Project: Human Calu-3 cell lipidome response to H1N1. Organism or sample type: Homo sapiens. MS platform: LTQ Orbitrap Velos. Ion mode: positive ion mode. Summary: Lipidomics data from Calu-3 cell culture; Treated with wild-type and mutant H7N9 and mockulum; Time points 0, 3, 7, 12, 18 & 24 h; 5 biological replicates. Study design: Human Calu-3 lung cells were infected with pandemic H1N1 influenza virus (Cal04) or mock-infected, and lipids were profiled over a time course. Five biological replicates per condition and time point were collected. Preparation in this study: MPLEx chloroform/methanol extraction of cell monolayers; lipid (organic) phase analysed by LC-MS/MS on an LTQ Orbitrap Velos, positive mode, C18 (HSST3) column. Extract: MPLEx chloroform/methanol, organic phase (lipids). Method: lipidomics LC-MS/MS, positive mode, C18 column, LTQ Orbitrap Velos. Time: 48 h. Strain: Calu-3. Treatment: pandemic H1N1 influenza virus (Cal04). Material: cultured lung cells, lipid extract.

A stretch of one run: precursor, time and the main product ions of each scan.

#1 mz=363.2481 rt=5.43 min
247.0191 100
345.2866 30
346.1617 28
99.1282 26
265.1896 17
149.0019 16
302.9915 10
305.1215 5
279.0629 3
263.2572 3
281.0592 3
331.2028 3
250.0666 3
347.1573 3
289.1105 2
165.1724 2
318.2076 2
307.0660 2

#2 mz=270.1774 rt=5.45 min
200.0999 100
229.9202 20
270.1780 12
171.0738 11
239.9155 5
156.0744 4
188.1001 2
238.1514 2
168.0743 2

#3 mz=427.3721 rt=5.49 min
111.0424 100
129.0527 60
101.0583 47
136.0596 6
147.0622 6
277.9828 5
269.2067 4
276.9842 4
360.7453 3
218.8197 2
163.1528 2

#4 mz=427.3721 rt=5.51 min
269.1312 100
287.1669 28
129.0180 15
409.0953 4
410.1945 4
111.0475 3

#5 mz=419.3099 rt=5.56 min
275.1108 100
293.1226 48
127.0572 44
401.2516 24
402.2975 15
149.0020 12
376.0970 10
85.0995 7
358.9877 7
411.3819 7
391.9454 6
383.1288 6
374.9026 5
361.1143 4
384.1512 4
265.2525 4
377.7229 3
273.1425 3

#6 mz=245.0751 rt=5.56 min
245.0749 100
128.9516 5
201.0438 5
217.0368 5
111.0428 4
227.1038 3
187.0942 2
203.1425 2
204.9968 1
120.0761 1
239.2360 1
241.0263 1

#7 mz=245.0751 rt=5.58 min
227.1440 100
213.1496 62
177.1128 26
226.1780 20
117.1145 17
228.0979 16
203.9477 14
175.1998 14
199.1765 14
143.0719 14
171.0070 8
215.1012 8
209.9352 8
161.0891 7
186.9618 5
148.0313 5
195.2037 5
184.8409 5

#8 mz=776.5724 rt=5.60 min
591.5217 100
759.5266 19
589.3484 12
716.2771 6
559.3047 6
634.5983 6
567.4128 6
732.7683 5
293.2810 5
601.8109 4
674.4352 4
482.8020 4
323.9368 3
704.7190 3
691.9622 3
564.7445 3

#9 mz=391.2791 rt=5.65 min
279.1149 100
148.9931 82
261.1188 24
166.9781 21
374.2719 6
373.2213 4

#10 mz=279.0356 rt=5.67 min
205.0687 100
261.1807 69
149.0207 19
167.0072 17
251.3056 16
243.2562 16
223.0223 13
218.9436 10
262.0530 7
247.1839 7
235.2692 7
193.0284 6
215.2048 5
158.9709 5
233.2863 5
209.1951 4
95.1266 4
169.0427 4

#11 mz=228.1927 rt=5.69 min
211.1518 100
193.1007 88
175.1324 35
210.1519 17

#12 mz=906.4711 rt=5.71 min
743.5179 100
725.4338 16
671.4464 13
888.5536 12
707.4320 11
405.1937 8
819.5742 7
423.2376 7
429.1277 7
821.0773 6
533.4708 6
551.3648 6
846.6932 5
653.4572 5
818.4478 5
858.1680 4
315.1913 4
906.4695 4

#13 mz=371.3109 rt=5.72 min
111.0425 100
268.2596 68
195.0329 66
129.0528 60
101.0583 57
116.9664 39
138.9907 27
213.0513 21
285.0033 9
339.0549 9
361.9611 9
185.0567 9
215.0458 7
217.0827 7
245.0767 6
128.9511 6
147.1421 5
329.0833 5

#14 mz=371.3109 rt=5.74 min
259.1491 100
313.2379 61
241.1091 23
129.0549 23
355.0670 18
268.3227 17
147.0105 16
353.2031 13
329.1199 5
354.0624 4
111.1116 3
313.9245 3
297.2278 3
312.2633 2
361.7407 2

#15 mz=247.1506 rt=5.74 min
229.1552 100
136.0597 68
189.1237 67
177.0049 38
205.1566 35
229.1193 33
187.1449 33
128.9514 26
162.9274 25
191.1041 24
124.0858 23
155.0154 22
135.1144 21
190.0256 19
173.1300 19
147.0785 17
229.1931 16
216.0609 16

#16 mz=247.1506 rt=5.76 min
229.1983 100
131.0893 86
189.0685 83
205.2050 35
201.2405 22
215.1167 18
187.1824 18
113.0419 17
173.0217 13
135.1207 11
163.0414 11
149.1452 9
230.1697 9
211.1566 7
220.2180 6
204.0908 6
125.0288 5
133.0711 5

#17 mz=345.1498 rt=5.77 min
155.0679 100
173.0782 87
345.1490 69
217.1035 47
111.0425 8
199.0935 3
127.0734 2

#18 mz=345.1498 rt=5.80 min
173.1716 100
155.0953 80
327.2130 65
217.0873 64
328.1281 44
284.9621 28
309.2681 16
203.1462 12
301.0973 12
329.0349 11
271.1349 11
275.0955 11
287.2234 10
300.3484 9
282.3082 9
303.1039 8
313.1510 8
229.1311 8

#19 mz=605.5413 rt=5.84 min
605.5403 100
95.0842 60
109.0997 40
97.0998 33
121.0993 29
135.1148 24
265.2487 23
123.1152 21
111.1150 17
267.2639 14
247.2389 12
149.1300 12
107.0838 8
93.0686 8
165.1609 7
137.1305 6
163.1442 6
153.1246 5

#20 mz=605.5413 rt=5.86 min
587.5204 100
588.4068 47
547.2606 46
560.8992 42
265.2680 37
520.2236 32
570.4365 31
521.1385 26
531.4303 22
541.9625 20
597.2921 18
596.3564 15
526.0517 15
543.2111 14
341.3709 13
552.5363 12
416.2849 12
544.4116 12

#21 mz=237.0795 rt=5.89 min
195.0329 100
116.9663 63
134.9765 10
237.0779 10
227.9217 5
219.0769 3
152.9868 3

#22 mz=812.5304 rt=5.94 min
627.6320 100
605.5808 73
207.9585 65
725.6199 51
714.6898 38
454.1926 7
794.6672 7
645.6666 6
798.6564 4
730.2074 3
768.6443 3
606.3876 3
727.8401 3
530.2853 3
739.4547 3
520.5379 2
752.3674 2
341.3347 2

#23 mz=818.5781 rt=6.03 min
633.5620 100
731.5908 29
800.4883 11
634.2083 11
785.9926 9
645.1165 7
791.9404 6
720.6205 6
448.9334 4
586.6240 4
615.5361 4
759.3125 3
726.7772 3
702.4904 3
732.3462 3
538.2932 3
774.7423 3
782.3693 3

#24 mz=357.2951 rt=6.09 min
316.8532 100
115.0374 36
267.9636 36
244.0562 28
326.8485 20
243.0535 13
298.8422 8
133.0480 7
105.0318 5
317.8539 4
287.0018 4
154.1716 3
293.1254 2
99.8573 2
180.8306 2
221.9976 2
229.1194 2
323.0150 2

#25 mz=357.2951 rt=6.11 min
245.0894 100
115.0325 30
339.1623 22
132.9489 17
227.0652 10
244.2845 9
340.1980 8
299.2092 7
321.2643 4
297.1861 4
243.0269 4
283.2022 3
298.1099 3
312.1960 3
269.1082 2

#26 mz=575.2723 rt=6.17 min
557.2280 100
558.3212 85
566.5727 77
517.2914 44
500.9567 28
512.2481 27
540.1180 23
534.8120 17
501.6647 17
490.1928 16
530.9734 15
563.4587 14
530.3516 14
471.5279 13
481.5214 13
540.7645 13
463.5245 12
515.0370 11

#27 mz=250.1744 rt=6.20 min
232.1616 100
233.1142 55
208.9962 26
191.9613 16
207.0479 15
208.0842 14
188.2045 13
150.0266 12
206.0933 11
218.1793 11
223.0056 11
234.0481 10
121.0775 9
137.9930 8
124.9505 7
176.1173 7
144.9127 6
205.1200 4

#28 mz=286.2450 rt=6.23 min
177.0647 100
97.0036 5
160.9740 3
124.9980 2
111.0189 2

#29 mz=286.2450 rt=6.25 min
268.1496 100
269.1500 89
177.0828 48
225.0373 23
240.1630 20
226.2051 18
175.1830 14
230.1156 13
269.9674 12
241.1513 10
242.2016 10
254.2131 7
209.9792 7
251.2404 7
187.0259 5
254.8598 4
229.1491 4
213.0526 4

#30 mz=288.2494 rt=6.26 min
106.0848 100
227.1969 33
288.2492 30
178.0681 13
270.2390 5
177.0647 5

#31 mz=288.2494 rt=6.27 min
106.0747 100
227.2166 37
270.2205 20
271.1607 14
88.0425 14
255.9279 4
217.1435 3
177.0070 3
226.1449 3
260.2601 2
258.2160 2

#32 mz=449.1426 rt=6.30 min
337.0187 100
393.0805 57
260.9884 32
147.1147 10
318.8519 7
449.1423 6
163.0125 6
320.8498 5
175.0129 3
113.0591 3
409.7807 3
109.0749 3
369.7405 3

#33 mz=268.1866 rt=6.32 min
268.1866 100
227.9220 66
250.1758 29
237.9174 18
174.1463 13
179.0326 7
209.9113 6
156.1359 4
98.0952 2
136.0598 2
116.1055 2
135.0784 2
228.9261 2
224.9757 2
138.9905 1

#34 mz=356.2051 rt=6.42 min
286.1273 100
250.1511 52
356.2049 33
152.1047 14
127.0847 14
238.1513 6
204.0502 6
316.8534 5
168.0742 5
206.1621 4
320.2283 2

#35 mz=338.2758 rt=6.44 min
306.2493 100
338.2751 82
195.1461 47
154.0952 13
224.1722 8
236.1722 7
163.0129 5
228.0468 5
142.0712 4
164.0163 4
151.0132 4
176.0161 3
175.0129 3
127.0848 3
152.0167 2

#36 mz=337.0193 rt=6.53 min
319.1626 100
279.1219 33
163.0516 30
174.9577 16
83.0788 14
141.0891 13
254.9529 10
277.1555 9
249.1011 7
250.1959 7
295.9957 6
239.0164 6
209.0932 6
157.0401 6
211.0652 6
319.9784 5
306.9427 5
221.0991 5

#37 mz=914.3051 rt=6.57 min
905.8003 100
895.2198 60
849.6635 55
631.7122 47
897.2422 47
882.5544 45
878.2035 44
856.0682 44
829.0786 43
827.7095 39
826.6646 39
858.5922 31
685.2620 31
895.9451 29
847.3180 28
449.3831 27
869.5625 26
897.9858 26

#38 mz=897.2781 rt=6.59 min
449.1584 100
393.0519 72
809.5461 19
810.6116 18
878.9756 12
612.1447 11
755.6575 11
822.7842 9
712.6821 8
823.4008 7
711.4785 7
854.0518 7
870.5035 7
836.9166 7
834.2700 7
584.2828 6
865.3508 6
813.2528 5

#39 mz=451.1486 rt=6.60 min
331.1253 100
395.0937 66
377.0858 43
387.1871 40
433.1474 36
451.1532 21
339.0244 17
165.0282 16
231.0740 10
321.0237 8
338.0209 8
175.0122 7
394.0853 7
117.0083 6
369.1755 6
262.9920 6
275.0632 5
337.0192 5

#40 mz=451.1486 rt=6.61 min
395.1026 100
433.1383 31
387.1976 31
394.1876 18
331.2092 4
391.0714 3
434.1029 3
397.0845 2
396.0248 2

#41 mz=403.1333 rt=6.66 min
385.4226 100
384.7265 66
386.2238 31
371.1721 30
283.2082 27
342.9200 24
114.0931 16
345.1901 15
347.2364 13
357.6705 12
373.7657 11
327.1501 10
366.3684 10
358.3116 8
269.0009 7
211.0438 7
287.9396 6
395.2849 6

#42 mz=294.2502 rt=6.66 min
154.0952 100
294.2501 99
195.1462 48
224.1724 42
142.0954 10
277.0734 6
113.0695 4

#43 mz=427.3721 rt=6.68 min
111.0424 100
129.0527 73
101.0583 57
269.2068 8
136.0598 7
147.0624 6
318.8439 5
128.9522 4
377.2924 3
132.0028 2

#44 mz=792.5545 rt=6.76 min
607.6804 100
705.5835 25
774.5750 15
775.5586 15
784.4512 11
707.0018 10
674.8304 9
731.3578 8
618.3373 8
606.7014 7
605.6797 6
783.5459 6
429.3010 6
729.5314 6
479.0917 5
682.3420 5
733.8430 5
713.4371 5

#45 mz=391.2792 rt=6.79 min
279.1012 100
148.9454 92
113.0484 28
261.0803 24
166.9843 19
374.1649 11
373.2237 8
71.0943 7
210.9900 4

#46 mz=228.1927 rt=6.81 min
211.1223 100
193.1257 83
175.1557 33
210.1689 12
151.1003 3

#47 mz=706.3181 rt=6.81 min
173.0781 100
345.1490 74
155.0678 29
689.2903 21
217.1034 12
111.0423 2
184.0702 2

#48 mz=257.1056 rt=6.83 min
257.1051 100
201.0432 17
183.0325 2
102.0897 1
179.0035 1

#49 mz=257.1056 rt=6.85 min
239.0879 100
241.0578 23
240.1786 22
201.1973 20
197.0266 17
229.2175 13
211.1612 11
225.1343 8
159.1953 6
212.9115 6
221.1096 5
177.1151 5
200.0540 5
117.1330 5
161.0636 5
155.0139 4
187.0978 4
215.2287 4

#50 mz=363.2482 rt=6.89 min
247.1482 100
345.1492 31
265.1602 21
99.0442 19
149.0376 19
303.0983 11
346.1371 8
354.2744 5
305.1548 5
331.1849 4
259.0036 4
319.0250 3
332.8924 3
273.1772 3
245.2664 3
335.1833 3
241.0242 2
301.0674 2

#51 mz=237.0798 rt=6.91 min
195.0331 100
116.9664 86
191.0827 18
209.0930 13
134.9767 11
219.0773 5
227.9220 4
159.0418 4
193.0982 3
105.0321 3
152.9870 3

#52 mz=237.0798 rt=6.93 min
195.1009 100
219.1116 25
191.1519 14
209.1184 7
193.1289 6
177.0991 4
135.0467 3

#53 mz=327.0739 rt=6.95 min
250.9777 100
309.0904 34
267.0325 9
291.3081 9
253.2073 7
175.0220 6
310.2078 5
239.2578 4
223.0612 4
283.1224 3
284.1141 3
227.1980 2
205.0729 2
167.0873 2
183.1082 2

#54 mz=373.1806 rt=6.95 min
187.0937 100
111.0425 36
373.1804 24
169.0833 19
227.1242 10
129.0528 8
101.0583 7
245.1345 4

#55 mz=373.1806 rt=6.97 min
187.0597 100
227.1103 34
355.1696 13
169.0362 11
357.2073 7
133.1188 4
315.0604 3
111.1096 3
356.2109 3
188.0211 3
205.1375 3

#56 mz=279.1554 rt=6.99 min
205.0413 100
261.1483 74
243.1278 16
195.0989 15
251.1579 15
233.1901 13
219.0652 12
149.0701 11
167.0119 10
215.0510 7
234.9026 7
223.1608 7
237.1574 6
262.1078 6
193.1836 5
236.2133 4
137.1122 4
177.1912 4

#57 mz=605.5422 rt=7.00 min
605.5404 100
95.0843 89
109.0996 69
97.0999 55
121.0993 47
135.1146 38
123.1148 29
111.1153 28
265.2483 27
149.1301 18
137.1302 16
107.0842 13
247.2390 11
93.0689 11
163.1460 10
165.1614 8
151.1458 7
267.2647 6

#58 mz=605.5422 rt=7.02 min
588.4266 100
587.6437 81
586.8810 60
561.8303 53
265.2654 51
545.1033 38
546.0292 38
410.3342 34
570.2688 32
520.7778 30
267.1281 25
561.1407 23
573.3297 23
490.9554 22
549.3147 21
543.2744 20
151.1246 20
499.2597 19

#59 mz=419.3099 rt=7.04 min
275.0934 100
127.0810 57
293.2443 53
402.2174 42
401.1127 26
359.2786 18
149.0684 15
384.2843 11
375.2413 11
392.2587 6
383.3331 5
297.2723 5
363.2707 5
281.3062 5
265.2896 5
361.3097 5
375.9371 4
378.1771 4

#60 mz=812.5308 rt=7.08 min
725.6256 100
207.8896 88
627.6119 81
605.6155 68
714.6637 52
645.5469 13
794.0712 9
754.6152 6
715.4652 5
454.4411 5
777.5411 5
641.5513 4
696.8573 4
726.5358 4
795.1279 4
583.3920 4
768.4939 4
749.3331 3
